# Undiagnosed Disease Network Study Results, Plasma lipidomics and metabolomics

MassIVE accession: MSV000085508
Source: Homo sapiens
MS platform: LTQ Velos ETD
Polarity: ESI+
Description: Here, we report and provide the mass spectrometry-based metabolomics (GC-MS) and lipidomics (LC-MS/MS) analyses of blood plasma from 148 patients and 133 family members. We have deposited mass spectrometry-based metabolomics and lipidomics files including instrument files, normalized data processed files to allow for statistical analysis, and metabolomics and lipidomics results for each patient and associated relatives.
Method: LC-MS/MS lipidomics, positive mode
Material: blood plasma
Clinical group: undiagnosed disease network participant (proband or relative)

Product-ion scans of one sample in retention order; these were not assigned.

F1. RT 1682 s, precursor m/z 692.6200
369.303(59)
370.276(100)
371.357(62)
674.589(7)
675.525(45)

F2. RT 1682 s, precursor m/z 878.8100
577.677(41)
578.603(100)
579.502(56)
603.610(19)
604.566(52)
605.505(37)
860.773(8)
861.755(12)

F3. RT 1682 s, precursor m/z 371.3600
135.053(54)
136.082(50)
147.000(47)
148.074(49)
161.098(46)
162.117(70)
176.081(51)
189.171(41)
190.145(66)
204.171(59)
216.184(62)
234.194(68)
243.236(48)
244.229(100)
245.188(67)
258.226(64)
259.247(52)
260.267(80)
261.249(48)
274.282(61)
288.305(68)
289.282(57)

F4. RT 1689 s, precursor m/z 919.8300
271.164(11)
312.347(20)
415.923(19)
443.194(33)
577.665(10)
603.355(10)
623.569(15)
635.668(19)
637.467(45)
639.475(20)
649.664(23)
659.830(19)
719.306(24)
793.697(11)
805.094(29)
831.425(13)
835.847(15)
884.740(32)
890.522(17)
891.711(13)
901.783(25)
919.834(100)

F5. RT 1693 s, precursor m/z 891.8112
591.534(58)
592.525(100)
603.531(29)
604.516(56)
874.806(15)

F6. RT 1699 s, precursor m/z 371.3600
135.000(32)
147.017(30)
161.029(37)
162.078(32)
175.060(27)
176.073(29)
189.085(26)
190.110(35)
203.097(27)
204.112(36)
215.103(28)
216.110(47)
230.110(31)
234.163(33)
243.171(51)
244.153(100)
258.161(64)
259.170(41)
260.165(84)
274.208(58)
288.213(64)
314.231(30)

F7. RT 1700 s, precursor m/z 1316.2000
1183.913(11)
1184.957(9)
1225.962(5)
1257.475(4)
1261.058(16)
1281.111(29)
1298.049(100)
1299.005(35)
1316.202(55)

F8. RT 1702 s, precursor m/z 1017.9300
369.310(100)
493.412(8)
565.471(7)
647.595(25)
649.563(56)
729.643(4)

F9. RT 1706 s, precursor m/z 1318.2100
277.004(6)
728.012(5)
796.789(5)
876.995(5)
905.615(4)
1049.739(5)
1063.958(9)
1078.288(6)
1096.869(6)
1189.741(7)
1219.166(4)
1228.884(7)
1242.149(8)
1270.039(6)
1282.092(20)
1298.850(19)
1300.024(100)
1301.087(16)

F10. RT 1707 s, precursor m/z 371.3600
135.040(40)
136.035(36)
147.060(30)
161.072(37)
162.107(46)
176.164(31)
190.131(39)
204.190(44)
215.140(29)
216.134(57)
230.169(40)
234.213(44)
243.219(45)
244.216(100)
245.170(42)
258.290(61)
259.254(46)
260.241(71)
261.218(35)
274.244(54)
287.263(29)
288.272(55)

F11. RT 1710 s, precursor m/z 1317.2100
517.371(7)
800.721(6)
986.973(10)
1038.320(6)
1047.188(7)
1184.891(15)
1257.482(8)
1267.458(10)
1280.764(7)
1290.212(10)
1298.860(100)
1299.869(48)
1308.050(13)

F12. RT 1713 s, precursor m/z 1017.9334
369.315(100)
493.448(7)
565.428(8)
647.586(24)
649.580(52)
729.698(4)

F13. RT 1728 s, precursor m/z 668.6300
283.251(48)
286.179(5)
311.245(33)
313.221(6)
314.364(5)
369.353(49)
370.356(100)
371.345(79)
451.349(7)
496.052(6)
504.275(11)
550.378(6)
553.313(5)
578.531(6)
591.552(6)
596.178(6)
608.353(6)
610.362(13)
633.358(14)
650.573(27)
651.555(29)
668.625(73)

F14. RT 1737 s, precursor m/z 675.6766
243.161(4)
305.162(66)
306.197(98)
307.257(43)
369.282(100)
370.356(6)
371.333(9)
619.332(6)
657.569(6)
658.586(5)

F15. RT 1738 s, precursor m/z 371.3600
135.012(34)
136.027(25)
147.008(33)
161.027(32)
162.114(31)
175.048(26)
189.076(26)
190.065(35)
204.083(39)
215.106(27)
216.085(47)
230.113(36)
234.160(32)
243.092(41)
244.116(100)
245.100(33)
258.157(52)
259.137(43)
260.143(68)
261.147(26)
274.201(48)
288.204(56)

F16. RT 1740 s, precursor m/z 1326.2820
580.362(62)
596.274(53)
668.779(50)
727.704(19)
838.947(46)
893.517(9)
900.843(60)
928.765(28)
1023.002(68)
1080.256(98)
1153.015(47)
1195.736(100)
1213.057(24)
1261.916(67)
1267.123(65)
1267.981(76)
1276.548(45)
1291.177(53)
1308.986(11)
1309.707(34)

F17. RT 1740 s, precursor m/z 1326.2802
433.502(21)
455.989(24)
613.668(29)
674.438(22)
912.033(16)
956.657(23)
1003.593(20)
1041.455(47)
1078.945(27)
1110.973(35)
1113.783(29)
1144.051(38)
1164.275(57)
1193.715(18)
1230.809(100)
1235.973(21)
1266.199(30)
1268.958(46)
1279.098(21)
1279.823(23)
1295.918(91)
1308.305(26)

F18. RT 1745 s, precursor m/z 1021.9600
369.267(84)
370.277(100)
371.313(34)
650.590(20)
651.524(27)
652.644(40)
653.607(35)
690.543(14)
691.628(22)
698.671(12)
699.666(13)
704.592(14)
705.550(11)
719.620(13)
732.612(18)
733.610(24)
737.641(15)
738.660(32)
739.627(50)
744.559(11)
745.681(12)
759.784(12)

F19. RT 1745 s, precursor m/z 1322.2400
439.270(20)
671.295(28)
729.712(31)
807.466(16)
909.624(22)
1007.970(17)
1069.726(30)
1120.138(25)
1147.885(21)
1202.009(16)
1227.647(39)
1232.716(21)
1267.002(30)
1268.507(24)
1270.978(21)
1274.213(44)
1279.464(38)
1288.392(21)
1292.637(31)
1302.930(24)
1304.251(100)
1305.164(26)

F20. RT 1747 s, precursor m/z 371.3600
136.029(32)
149.083(35)
161.082(42)
162.093(43)
176.212(35)
190.109(40)
203.133(32)
204.133(34)
205.166(30)
216.200(34)
230.199(39)
234.229(38)
243.154(39)
244.191(100)
245.240(52)
258.204(57)
259.241(48)
260.219(61)
261.187(34)
274.264(40)
288.261(57)
289.263(41)

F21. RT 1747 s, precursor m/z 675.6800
305.170(89)
306.170(100)
307.186(42)
370.275(5)
657.556(5)

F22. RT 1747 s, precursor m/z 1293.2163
829.320(11)
855.860(13)
911.802(11)
1039.677(36)
1040.302(17)
1041.686(100)
1057.698(18)
1059.694(17)
1081.773(56)
1083.958(29)
1102.103(18)
1109.967(33)
1129.797(13)
1144.725(22)
1205.564(40)
1220.893(20)
1224.154(13)
1231.092(16)
1274.684(46)
1275.339(11)
1276.069(18)
1278.697(27)

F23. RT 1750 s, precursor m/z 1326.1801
617.543(22)
674.461(21)
810.520(42)
878.707(38)
993.113(33)
1015.576(34)
1077.740(48)
1096.062(87)
1176.386(38)
1206.111(38)
1232.884(38)
1262.868(26)
1264.390(38)
1265.928(100)
1267.754(75)
1279.935(47)
1280.712(32)
1282.949(25)
1295.945(76)
1296.932(47)
1307.520(80)
1308.288(18)

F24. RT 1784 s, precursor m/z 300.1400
140.084(19)
200.102(27)
208.161(11)
227.159(8)
240.054(71)
240.744(5)
242.046(14)
243.908(9)
282.297(100)
283.202(83)

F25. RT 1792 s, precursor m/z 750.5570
321.283(17)
322.210(15)
369.255(15)
370.323(35)
494.340(18)
609.229(13)
615.081(31)
626.642(33)
636.213(22)
653.630(13)
665.189(37)
666.106(16)
674.051(14)
690.561(38)
691.550(24)
692.473(29)
697.718(13)
706.587(15)
715.503(47)
731.670(16)
732.713(100)
733.633(84)

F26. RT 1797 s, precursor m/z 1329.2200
675.646(85)
676.640(100)
973.811(9)
993.759(8)
1040.593(7)
1085.551(7)
1110.762(6)
1192.969(18)
1196.935(12)
1203.003(16)
1214.980(7)
1243.705(8)
1268.509(24)
1269.188(6)
1270.846(11)
1281.222(8)
1282.754(7)
1292.584(21)
1295.580(17)
1310.960(37)
1312.118(14)
1318.537(13)

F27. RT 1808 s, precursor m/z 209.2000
139.062(12)
148.946(100)
166.976(60)
182.091(12)
190.997(85)

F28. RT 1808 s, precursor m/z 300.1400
131.064(12)
142.068(31)
159.038(11)
170.003(39)
240.111(20)
240.909(69)
244.933(84)
258.102(5)
259.245(53)
268.277(10)
282.188(74)
283.242(100)

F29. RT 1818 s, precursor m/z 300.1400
154.105(7)
170.949(14)
186.974(10)
239.237(13)
239.865(6)
241.202(100)
245.042(39)
265.172(7)
267.817(12)
275.931(46)
282.162(24)
283.142(12)

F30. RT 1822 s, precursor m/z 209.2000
100.119(4)
139.103(11)
148.935(100)
167.025(52)
182.129(12)
190.042(6)
191.011(95)

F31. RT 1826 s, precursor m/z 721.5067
387.211(23)
442.202(16)
443.163(20)
493.254(21)
533.249(33)
549.470(15)
585.095(58)
586.086(26)
595.275(76)
597.543(28)
636.168(90)
637.061(21)
647.434(41)
660.816(26)
661.548(78)
663.316(18)
685.417(17)
686.510(21)
691.288(16)
702.587(29)
703.524(100)
704.514(54)

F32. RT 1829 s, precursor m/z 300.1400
102.134(6)
122.079(28)
170.164(38)
186.087(47)
195.090(30)
199.014(11)
236.223(19)
239.239(8)
239.970(7)
240.910(15)
245.088(34)
266.154(32)
282.169(90)
283.185(100)

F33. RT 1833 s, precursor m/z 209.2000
139.038(8)
148.997(100)
166.949(45)
182.178(11)
190.979(81)

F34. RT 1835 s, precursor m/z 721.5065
95.966(22)
107.967(49)
138.095(27)
160.122(25)
181.083(25)
184.072(36)
305.790(29)
357.148(49)
371.164(100)
372.161(29)
385.188(25)
449.703(23)
469.197(61)
588.981(32)
589.832(33)
595.337(60)
605.368(32)
613.147(27)
619.207(28)
643.004(33)

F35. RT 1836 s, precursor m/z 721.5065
397.286(19)
403.050(16)
465.068(18)
585.259(58)
589.384(20)
591.408(26)
595.317(88)
597.434(29)
605.361(21)
633.507(20)
636.142(72)
636.916(21)
647.239(19)
659.664(18)
661.088(100)
662.260(30)
663.308(32)
664.429(27)
685.595(24)
702.621(27)
703.541(91)
704.396(71)

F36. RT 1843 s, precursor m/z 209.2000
139.063(12)
148.987(100)
166.956(55)
190.979(91)

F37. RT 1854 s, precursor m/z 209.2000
139.022(14)
148.947(100)
166.928(46)
182.100(10)
190.921(82)

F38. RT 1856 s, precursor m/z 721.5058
123.041(28)
159.169(23)
166.126(23)
168.043(25)
184.073(62)
213.772(25)
357.149(32)
371.163(100)
467.850(25)
524.776(26)
540.580(25)
551.299(30)
595.332(62)
668.674(24)

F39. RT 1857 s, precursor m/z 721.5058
464.427(14)
533.307(19)
559.286(13)
575.711(13)
585.168(37)
586.108(28)
591.388(17)
595.301(89)
597.401(25)
607.436(14)
636.145(44)
646.885(13)
661.308(100)
662.175(17)
663.303(29)
664.311(15)
679.491(13)
685.371(35)
694.498(18)
702.777(46)
703.642(87)
704.637(50)

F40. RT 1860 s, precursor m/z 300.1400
110.091(5)
114.118(10)
164.021(93)
168.001(6)
196.077(18)
200.239(5)
202.134(5)
204.924(31)
210.195(14)
239.755(16)
241.158(14)
265.817(100)
271.334(15)

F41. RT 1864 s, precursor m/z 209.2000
139.027(15)
148.946(100)
166.937(54)
182.197(15)
190.922(99)

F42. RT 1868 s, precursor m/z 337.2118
109.047(11)
123.048(11)
159.026(8)
177.136(7)
179.088(12)
181.187(7)
214.095(15)
223.066(8)
237.075(7)
245.202(10)
249.229(22)
260.913(13)
263.284(14)
277.205(27)
279.153(17)
281.188(12)
291.346(20)
293.224(7)
295.222(16)
300.955(11)
319.277(100)
320.316(12)

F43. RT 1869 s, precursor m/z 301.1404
80.056(5)
115.089(9)
123.098(19)
129.100(17)
140.031(13)
165.137(9)
171.222(20)
209.193(15)
219.227(13)
231.155(16)
240.261(47)
241.029(7)
242.989(7)
245.167(35)
284.279(20)
301.138(100)

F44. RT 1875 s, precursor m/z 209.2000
139.078(10)
148.970(100)
167.017(47)
182.186(12)
189.810(6)
190.986(91)

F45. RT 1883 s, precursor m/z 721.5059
387.055(12)
443.166(8)
574.563(8)
584.819(9)
585.941(8)
591.278(11)
595.285(30)
597.507(15)
608.041(9)
623.410(6)
633.600(7)
635.729(17)
636.463(16)
647.331(11)
661.216(36)
662.215(7)
663.416(18)
685.355(16)
702.664(12)
703.610(35)
704.511(16)
721.514(100)

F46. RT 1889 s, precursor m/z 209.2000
100.096(5)
139.104(11)
148.945(95)
166.957(52)
182.126(12)
190.957(100)

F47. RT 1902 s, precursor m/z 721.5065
95.086(37)
123.042(52)
137.059(35)
181.085(51)
211.096(38)
255.120(63)
292.688(31)
328.100(34)
328.235(41)
343.053(50)
357.145(60)
371.163(100)
469.198(75)
553.324(33)
595.334(80)

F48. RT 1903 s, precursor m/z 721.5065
369.269(13)
469.234(13)
531.304(19)
546.961(14)
585.188(22)
586.167(14)
591.346(10)
595.348(59)
597.585(15)
631.382(10)
636.271(59)
637.115(17)
647.382(11)
657.600(10)
660.862(25)
661.635(43)
662.611(36)
663.538(33)
678.790(10)
685.718(26)
703.376(100)
704.464(46)

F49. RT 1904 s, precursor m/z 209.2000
139.123(12)
148.939(100)
166.940(53)
182.109(14)
190.993(78)

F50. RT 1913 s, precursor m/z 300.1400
83.084(9)
212.094(32)
236.181(8)
241.192(9)
243.105(6)
244.116(21)
270.145(7)
283.059(100)

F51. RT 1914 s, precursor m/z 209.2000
100.126(4)
139.004(10)
148.948(100)
166.936(55)
182.148(10)
190.986(91)

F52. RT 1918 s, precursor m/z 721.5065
239.021(17)
387.136(16)
443.118(19)
463.404(13)
485.261(16)
519.143(15)
533.365(17)
585.342(15)
589.087(15)
595.254(100)
597.480(21)
636.229(94)
637.194(23)
661.368(88)
662.352(24)
663.414(53)
664.311(14)
665.338(15)
689.535(13)
702.819(58)
703.532(68)
704.454(48)

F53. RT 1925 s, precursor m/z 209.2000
139.072(15)
148.983(100)
166.967(63)
191.003(98)

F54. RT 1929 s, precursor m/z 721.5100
295.149(15)
373.088(21)
442.236(14)
469.239(13)
533.383(13)
585.068(29)
585.970(15)
595.288(60)
597.473(29)
636.271(76)
637.089(27)
658.765(13)
660.682(18)
661.375(85)
662.357(15)
663.299(36)
675.484(14)
684.340(20)
685.470(18)
702.542(69)
703.464(100)
704.417(40)

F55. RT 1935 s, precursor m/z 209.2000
139.123(16)
148.943(100)
166.972(60)
182.206(12)
191.036(81)

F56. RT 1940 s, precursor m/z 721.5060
443.208(17)
533.456(22)
548.985(26)
585.127(22)
586.030(20)
595.346(75)
597.472(25)
633.304(17)
636.105(56)
637.021(33)
647.259(22)
658.510(16)
660.238(21)
661.456(84)
662.521(16)
663.348(19)
664.608(16)
677.387(16)
685.597(34)
702.402(21)
703.492(100)
704.529(60)

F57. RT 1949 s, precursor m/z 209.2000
139.032(9)
148.957(100)
166.992(48)
190.979(91)

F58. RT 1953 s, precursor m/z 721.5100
387.129(23)
443.377(18)
465.279(19)
534.531(15)
551.468(18)
560.967(15)
585.155(46)
586.015(19)
591.472(15)
595.263(91)
597.589(21)
635.819(29)
636.513(31)
647.616(19)
661.510(80)
663.380(50)
664.159(20)
685.587(38)
691.048(18)
702.863(37)
703.702(100)
704.602(19)

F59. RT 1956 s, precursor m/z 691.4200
93.114(4)
113.098(4)
133.088(5)
137.057(6)
169.044(6)
253.139(6)
255.748(5)
264.731(5)
301.142(23)
343.131(43)
343.225(7)
357.147(100)
371.163(41)
381.232(5)
413.267(58)
449.358(6)
516.975(6)
543.714(5)
657.499(5)
673.499(79)
685.300(6)

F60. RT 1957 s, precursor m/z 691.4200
301.100(20)
413.214(100)
631.338(4)
672.895(4)
673.554(11)

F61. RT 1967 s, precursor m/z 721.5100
95.040(27)
123.040(40)
140.925(31)
174.010(30)
184.073(88)
274.889(36)
343.689(27)
357.148(68)
371.160(90)
395.144(32)
469.202(47)
476.930(35)
526.351(38)
528.354(39)
580.652(32)
595.340(100)
605.334(38)
652.028(34)

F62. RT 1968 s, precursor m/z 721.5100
443.249(18)
465.418(17)
561.231(18)
584.964(23)
585.900(24)
595.316(92)
597.342(32)
607.147(20)
616.727(17)
632.863(22)
633.507(26)
636.366(54)
637.249(29)
658.009(17)
660.475(26)
661.430(81)
662.841(39)
676.945(20)
685.466(31)
702.541(43)
703.473(100)
704.376(42)

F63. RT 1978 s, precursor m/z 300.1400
153.103(10)
164.028(47)
171.025(5)
177.918(4)
182.046(6)
232.093(7)
237.968(20)
239.033(22)
240.175(11)
243.948(12)
245.065(10)
254.107(20)
255.219(15)
282.343(21)
283.160(100)
